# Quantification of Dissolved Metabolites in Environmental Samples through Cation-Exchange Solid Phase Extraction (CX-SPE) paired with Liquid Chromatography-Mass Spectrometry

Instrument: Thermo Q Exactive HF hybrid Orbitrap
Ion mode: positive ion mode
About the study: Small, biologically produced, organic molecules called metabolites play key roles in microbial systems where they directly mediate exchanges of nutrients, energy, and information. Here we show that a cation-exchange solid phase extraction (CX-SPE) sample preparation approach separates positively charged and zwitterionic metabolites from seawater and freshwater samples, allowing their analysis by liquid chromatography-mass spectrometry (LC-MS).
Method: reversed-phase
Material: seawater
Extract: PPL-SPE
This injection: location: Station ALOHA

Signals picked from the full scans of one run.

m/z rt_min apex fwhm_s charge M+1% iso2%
416.249 1.92 9.5e4 6 - - -
370.113 1.92 6.7e4 29 - - -
157.086 1.92 2.0e5 11 - - -
191.081 1.92 9.4e4 3 - - -
272.149 1.92 5.8e4 3 - - -
255.134 1.93 7.5e4 4 - - -
351.155 1.93 7.1e4 12 - - -
195.088 1.93 8.7e4 10 - - -
386.181 1.93 7.6e4 42 - - -
155.994 1.93 6.7e4 11 - - -
210.113 1.93 6.5e4 14 - - -
119.090 1.93 6.4e4 17 - - -
321.145 1.93 6.1e4 14 - - -
282.191 1.94 3.7e5 3 - - -
223.107 1.94 7.2e4 3 - - -
274.165 1.94 5.8e4 20 - - -
183.102 1.94 2.1e5 10 - - -
196.097 1.94 8.4e4 5 - - -
201.112 1.94 6.5e4 14 - - -
197.117 1.94 6.0e4 10 - - -
242.102 1.95 8.2e4 4 - - -
399.129 1.95 7.0e4 47 - - -
439.215 1.95 6.7e4 8 - - -
110.522 1.95 9.2e4 14 - - -
291.120 1.95 6.7e4 3 - - -
198.992 1.95 6.0e4 2 - - -
365.134 1.95 6.0e4 4 - - -
246.170 1.96 1.4e5 7 - - -
374.181 1.96 8.9e4 46 - - -
213.112 1.96 7.3e4 17 - - -
156.102 1.96 6.5e4 7 - - -
396.129 1.96 5.9e4 16 - - -
434.260 1.96 3.8e5 7 1 19 -
230.139 1.96 6.6e4 15 - - -
115.076 1.97 1.7e5 6 - - -
202.107 1.97 8.5e4 12 - - -
458.166 1.97 6.9e4 57 - - -
272.233 1.98 1.1e5 4 - - -
414.233 1.98 9.0e4 3 - - -
289.126 1.99 3.7e5 4 - - -
312.202 1.99 3.5e5 3 1 13 -
267.144 1.99 1.9e5 3 - - -
152.071 1.99 9.9e4 4 - - -
421.204 1.99 8.6e4 9 - - -
211.062 1.99 6.1e4 4 - - -
249.157 1.99 1.4e5 4 - - -
190.107 2.00 5.3e5 3 - - -
144.081 2.00 1.7e5 5 - - -
354.212 2.00 9.5e4 3 - - -
548.328 2.00 6.5e4 5 - - -
218.139 2.01 3.5e5 3 - - -
155.070 2.01 3.5e5 3 - - -
195.063 2.01 2.9e5 3 - - -
173.081 2.01 2.6e5 3 - - -
137.060 2.01 2.5e5 3 - - -
352.197 2.01 1.3e5 3 - - -
181.072 2.01 8.7e4 4 - - -
354.033 2.01 6.1e4 15 - - -
328.175 2.01 6.0e4 12 - - -
356.207 2.02 6.2e4 4 - - -
307.978 2.02 1.5e5 3 - - -
294.170 2.02 7.4e4 21 - - -
232.154 2.03 1.1e5 9 - - -
209.079 2.03 8.8e4 5 - - -
253.055 2.03 6.9e4 2 - - -
170.118 2.03 6.2e4 8 - - -
170.105 2.04 2.8e5 3 - - -
152.095 2.04 2.4e5 3 - - -
154.060 2.04 1.7e5 3 - - -
139.091 2.04 1.1e5 4 - - -
142.552 2.04 9.7e4 2 - - -
145.055 2.04 8.7e4 3 - - -
123.097 2.04 7.7e4 3 - - -
368.134 2.04 7.2e4 55 - - -
132.075 2.04 6.5e4 3 - - -
165.568 2.04 1.7e5 2 - - -
455.297 2.04 1.0e5 4 - - -
192.087 2.04 6.6e4 2 - - -
294.081 2.05 9.1e4 3 - - -
255.134 2.05 5.8e4 4 - - -
190.078 2.05 2.1e5 4 - - -
222.558 2.05 9.3e4 4 - - -
293.149 2.05 7.2e4 15 - - -
172.133 2.05 6.7e4 5 - - -
235.108 2.05 6.5e4 3 - - -
166.086 2.06 1.3e5 5 - - -
356.170 2.06 6.5e4 35 - - -
111.541 2.06 6.2e4 16 - - -
298.176 2.06 1.5e5 3 - - -
253.118 2.06 7.5e4 3 - - -
169.086 2.07 3.9e5 6 - - -
475.286 2.07 1.0e5 4 - - -
458.260 2.07 9.7e4 7 - - -
167.070 2.07 9.1e4 17 - - -
480.242 2.07 6.8e4 7 - - -
320.207 2.07 6.0e4 2 - - -
448.275 2.08 2.2e5 3 - - -
266.102 2.08 1.6e5 5 - - -
395.134 2.08 6.1e4 10 - - -
223.133 2.09 1.2e5 4 - - -
205.122 2.09 7.2e4 5 - - -
97.515 2.09 7.1e4 14 - - -
183.063 2.10 6.1e4 1 - - -
249.990 2.10 6.0e4 3 - - -
183.078 2.10 1.7e5 3 - - -
174.185 2.10 1.2e5 4 - - -
247.992 2.11 7.3e4 3 - - -
267.134 2.11 1.4e5 4 - - -
253.191 2.11 1.3e5 3 - - -
110.522 2.11 1.2e5 3 - - -
149.953 2.11 1.0e5 183 - - -
148.112 2.11 6.2e4 33 - - -
249.123 2.11 5.9e4 3 - - -
430.171 2.12 7.1e4 51 - - -
320.186 2.12 6.6e4 10 - - -
365.157 2.12 4.3e5 4 1 18 -
210.113 2.12 8.6e4 6 - - -
251.139 2.12 7.1e4 11 - - -
283.175 2.12 6.1e4 7 - - -
150.128 2.13 1.2e5 3 - - -
187.097 2.13 6.4e4 5 - - -
260.151 2.14 1.5e5 42 - - -
352.197 2.14 1.2e5 3 - - -
281.150 2.15 1.8e5 4 - - -
526.253 2.15 7.4e4 3 - - -
196.170 2.15 6.5e4 40 - - -
404.249 2.15 2.1e5 7 - - -
174.112 2.15 7.3e4 3 - - -
391.194 2.15 6.3e4 7 - - -
223.097 2.16 1.1e5 27 - - -
110.522 2.17 1.0e5 7 - - -
379.137 2.17 8.0e4 6 - - -
139.982 2.18 9.2e4 156 - - -
339.118 2.18 8.1e4 9 - - -
370.186 2.18 6.5e4 17 - - -
268.118 2.19 7.6e4 11 - - -
274.165 2.20 5.8e4 10 - - -
124.076 2.20 1.5e5 9 - - -
185.559 2.20 1.3e5 6 - - -
185.117 2.20 6.5e4 8 - - -
169.046 2.20 5.9e4 44 - - -
219.047 2.21 4.8e5 162 1 13 -
188.563 2.21 2.5e5 29 - - -
162.583 2.21 1.4e5 4 - - -
120.045 2.21 9.1e4 4 - - -
237.000 2.21 8.3e4 17 - - -
177.552 2.21 7.6e4 49 - - -
151.950 2.21 7.0e4 90 - - -
253.576 2.21 6.9e4 2 - - -
413.144 2.21 6.3e4 3 - - -
369.129 2.21 5.8e4 2 - - -
215.087 2.21 3.1e5 132 - - -
255.011 2.21 2.8e5 115 - - -
300.265 2.21 2.6e5 5 - - -
123.117 2.21 1.7e5 3 - - -
298.042 2.21 8.0e4 109 - - -
354.033 2.21 7.9e4 11 - - -
187.096 2.21 7.8e4 7 - - -
211.062 2.21 6.4e4 7 - - -
309.097 2.21 5.8e4 3 - - -
228.173 2.22 5.2e5 4 1 11 8
265.131 2.22 2.5e5 5 - - -
174.091 2.22 2.0e5 4 - - -
316.053 2.22 1.2e5 106 - - -
340.072 2.22 6.8e4 3 - - -
252.045 2.22 6.7e4 72 - - -
216.094 2.22 3.9e5 23 1 13 -
160.023 2.22 2.1e5 181 - - -
326.280 2.22 1.7e5 5 - - -
337.139 2.22 1.4e5 5 - - -
311.128 2.22 1.0e5 3 - - -
248.051 2.22 7.9e4 115 - - -
338.123 2.22 6.3e4 17 - - -
279.030 2.22 6.1e4 24 - - -
411.128 2.22 6.0e4 48 - - -
217.089 2.23 5.0e5 184 - - -
165.046 2.23 1.7e5 28 - - -
383.134 2.23 8.5e4 46 - - -
508.297 2.23 6.1e4 7 - - -
222.555 2.23 1.4e5 6 - - -
274.090 2.23 7.9e4 8 - - -
167.963 2.23 7.8e4 119 - - -
139.112 2.23 7.6e4 10 - - -
155.993 2.23 7.6e4 7 - - -
213.278 2.23 7.1e4 18 - - -
96.053 2.24 4.0e5 185 - - -
99.014 2.24 8.7e4 35 - - -
285.228 2.24 6.8e4 3 - - -
367.150 2.24 6.2e4 3 - - -
267.180 2.24 6.2e4 7 - - -
226.107 2.24 2.7e5 3 - - -
328.196 2.25 1.0e5 4 - - -
333.152 2.25 7.6e4 5 - - -
429.281 2.25 1.1e5 3 - - -
182.118 2.25 1.0e5 6 - - -
311.113 2.25 7.4e4 59 - - -
233.112 2.25 6.3e4 22 - - -
406.205 2.26 3.6e5 4 1 17 -
401.249 2.26 3.3e5 3 1 21 -
110.060 2.26 1.3e5 8 - - -
